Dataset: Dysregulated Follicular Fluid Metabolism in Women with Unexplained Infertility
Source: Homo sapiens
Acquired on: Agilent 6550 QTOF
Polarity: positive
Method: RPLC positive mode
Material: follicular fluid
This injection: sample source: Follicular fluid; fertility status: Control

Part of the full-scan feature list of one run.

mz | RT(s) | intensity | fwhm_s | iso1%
971.1483 | 655 | 1.0e4 | 13 | 60
830.0565 | 655 | 9.7e3 | 13 | -
700.5167 | 655 | 9.6e3 | 13 | -
984.7407 | 655 | 9.4e3 | 13 | -
852.0702 | 655 | 9.1e3 | 13 | -
787.0464 | 655 | 8.4e3 | 13 | -
992.6588 | 655 | 7.8e3 | 13 | 94
717.5783 | 655 | 6.9e3 | 22 | -
896.0977 | 655 | 6.9e3 | 14 | -
765.0329 | 655 | 6.3e3 | 13 | -
964.7133 | 655 | 6.2e3 | 14 | -
800.5571 | 655 | 5.7e3 | 14 | -
844.5782 | 655 | 5.5e3 | 28 | 80
873.5873 | 655 | 4.6e3 | 14 | 159
917.6152 | 655 | 4.1e3 | 14 | 131
744.5453 | 659 | 2.2e4 | 14 | 40
940.6337 | 659 | 9.0e3 | 17 | 95
866.5938 | 659 | 7.1e3 | 14 | 53
962.6457 | 659 | 6.6e3 | 17 | 88
822.5670 | 659 | 6.0e3 | 14 | -
910.6187 | 659 | 5.3e3 | 16 | -
984.6612 | 659 | 4.9e3 | 14 | 93
968.7462 | 659 | 4.4e3 | 11 | -
932.6323 | 659 | 4.0e3 | 16 | -
866.0851 | 659 | 3.9e3 | 16 | -
888.1003 | 659 | 3.6e3 | 16 | 157
752.5477 | 662 | 1.8e4 | 17 | 45
594.5730 | 662 | 4.4e3 | 16 | -
777.5531 | 662 | 4.0e3 | 12 | -
551.4952 | 662 | 2.6e3 | 17 | -
577.5104 | 666 | 4.2e3 | 19 | -
902.1200 | 666 | 1.5e3 | 19 | -
923.6297 | 666 | 1.5e3 | 16 | 89
600.4991 | 666 | 1.2e3 | 16 | -
596.5894 | 671 | 6.3e3 | 19 | 43
579.5256 | 671 | 2.3e3 | 15 | -
872.1089 | 671 | 6.9e2 | 28 | -
850.0961 | 671 | 6.5e2 | 25 | -
647.4501 | 675 | 2.0e3 | 14 | -
622.6048 | 675 | 1.7e3 | 15 | 44
